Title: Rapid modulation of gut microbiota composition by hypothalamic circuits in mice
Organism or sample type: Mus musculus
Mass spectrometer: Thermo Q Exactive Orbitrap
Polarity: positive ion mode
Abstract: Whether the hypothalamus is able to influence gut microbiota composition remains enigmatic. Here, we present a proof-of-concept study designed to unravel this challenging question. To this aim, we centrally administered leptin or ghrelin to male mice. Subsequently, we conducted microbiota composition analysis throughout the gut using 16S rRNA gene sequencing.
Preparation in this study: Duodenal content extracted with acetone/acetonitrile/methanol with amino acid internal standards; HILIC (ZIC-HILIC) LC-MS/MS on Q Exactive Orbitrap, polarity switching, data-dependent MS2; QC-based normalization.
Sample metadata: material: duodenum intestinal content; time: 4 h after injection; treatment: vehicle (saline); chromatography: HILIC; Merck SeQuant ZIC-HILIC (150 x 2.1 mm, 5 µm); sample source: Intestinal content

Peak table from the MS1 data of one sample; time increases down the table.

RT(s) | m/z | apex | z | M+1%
975 | 215.139 | 2.1e5 | - | -
975 | 161.107 | 2.1e5 | - | -
975 | 128.107 | 2.0e5 | - | -
975 | 175.107 | 1.9e5 | - | -
975 | 217.155 | 1.9e5 | - | -
975 | 141.066 | 1.9e5 | - | -
975 | 134.106 | 1.9e5 | - | -
975 | 245.186 | 1.7e5 | - | -
975 | 121.084 | 1.7e5 | - | -
975 | 154.086 | 1.6e5 | - | -
975 | 114.075 | 1.6e5 | - | -
975 | 136.076 | 1.6e5 | - | -
975 | 196.097 | 1.5e5 | - | -
975 | 231.170 | 1.4e5 | - | -
975 | 136.043 | 1.2e5 | - | -
975 | 298.274 | 1.1e5 | - | -
975 | 118.091 | 1.1e5 | - | -
975 | 209.052 | 1.1e5 | - | -
975 | 213.123 | 1.1e5 | - | -
975 | 117.068 | 1.1e5 | - | -
975 | 222.149 | 1.0e5 | - | -
975 | 146.096 | 9.9e4 | - | -
975 | 81.034 | 9.6e4 | - | -
975 | 292.227 | 9.4e4 | - | -
975 | 264.120 | 8.3e4 | - | -
975 | 182.092 | 8.1e4 | - | -
975 | 199.108 | 7.7e4 | - | -
975 | 126.091 | 7.4e4 | - | -
975 | 103.054 | 7.3e4 | - | -
975 | 127.050 | 6.7e4 | - | -
975 | 89.115 | 6.6e4 | - | -
975 | 152.107 | 6.0e4 | - | -
975 | 168.065 | 5.8e4 | - | -
975 | 192.108 | 5.6e4 | - | -
975 | 147.085 | 5.6e4 | - | -
975 | 172.097 | 5.1e4 | - | -
975 | 182.030 | 4.7e4 | - | -
975 | 87.055 | 4.6e4 | - | -
975 | 99.042 | 4.4e4 | - | -
975 | 91.061 | 3.8e4 | - | -
978 | 156.072 | 7.7e5 | - | -
978 | 124.087 | 2.5e5 | - | -
978 | 132.097 | 2.0e5 | - | -
978 | 137.065 | 1.3e5 | - | -
978 | 436.763 | 1.1e5 | - | -
978 | 274.212 | 1.0e5 | - | -
978 | 238.099 | 7.1e4 | - | -
978 | 219.134 | 6.2e4 | - | -
978 | 113.107 | 6.2e4 | - | -
978 | 186.087 | 5.8e4 | - | -
978 | 142.097 | 5.1e4 | - | -
978 | 133.080 | 4.0e4 | - | -
981 | 107.967 | 2.7e5 | - | -
981 | 348.310 | 1.7e5 | - | -
981 | 228.122 | 6.8e4 | - | -
981 | 199.180 | 5.5e4 | - | -
981 | 147.115 | 5.4e4 | - | -
981 | 406.295 | 5.3e4 | - | -
981 | 228.134 | 5.3e4 | - | -
981 | 202.155 | 4.8e4 | - | -
981 | 182.154 | 4.3e4 | - | -
981 | 158.068 | 3.9e4 | - | -
985 | 122.027 | 4.4e5 | - | -
985 | 511.097 | 2.0e5 | - | -
985 | 253.129 | 1.8e5 | - | -
985 | 161.128 | 1.6e5 | - | -
985 | 278.153 | 1.4e5 | - | -
985 | 533.325 | 9.1e4 | - | -
985 | 132.113 | 8.8e4 | - | -
985 | 156.593 | 8.6e4 | - | -
985 | 210.112 | 5.9e4 | - | -
985 | 212.103 | 5.7e4 | - | -
988 | 175.144 | 1.6e6 | - | -
988 | 489.115 | 1.5e6 | 1 | 14
988 | 61.040 | 7.8e5 | - | -
988 | 347.229 | 3.7e5 | - | -
988 | 358.184 | 1.2e5 | - | -
988 | 260.171 | 9.0e4 | - | -
988 | 219.083 | 8.0e4 | - | -
988 | 154.097 | 7.0e4 | - | -
988 | 226.012 | 5.9e4 | - | -
988 | 144.138 | 5.2e4 | - | -
991 | 185.127 | 1.6e6 | - | -
991 | 114.062 | 1.2e6 | - | -
991 | 197.101 | 7.4e5 | - | -
991 | 349.230 | 3.3e5 | - | -
991 | 130.097 | 1.6e5 | - | -
991 | 81.043 | 1.3e5 | - | -
991 | 158.092 | 1.1e5 | - | -
991 | 113.034 | 6.1e4 | - | -
991 | 126.034 | 4.7e4 | - | -
991 | 68.050 | 4.7e4 | - | -
991 | 189.102 | 4.5e4 | - | -
994 | 388.255 | 2.2e5 | - | -
997 | 274.187 | 4.9e5 | 1 | 12
997 | 145.985 | 5.9e4 | - | -
1001 | 257.124 | 7.9e5 | - | -
1001 | 338.182 | 1.4e5 | - | -
1004 | 246.181 | 2.2e5 | - | -
1004 | 290.182 | 1.9e5 | - | -
